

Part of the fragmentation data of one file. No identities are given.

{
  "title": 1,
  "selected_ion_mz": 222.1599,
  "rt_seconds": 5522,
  "mz": [105.0606,106.0649,107.0574,108.0549,109.0766,123.0929,134.0723,136.0865,147.0802,150.1019,157.0758,160.0878,160.0978,176.1188,176.1287,177.1219,190.1346,191.1447],
  "h": [1710,2255,1888,2015,1937,2754,1915,1809,2598,4106,2437,1812,1721,10000,3557,3103,4084,1769]
}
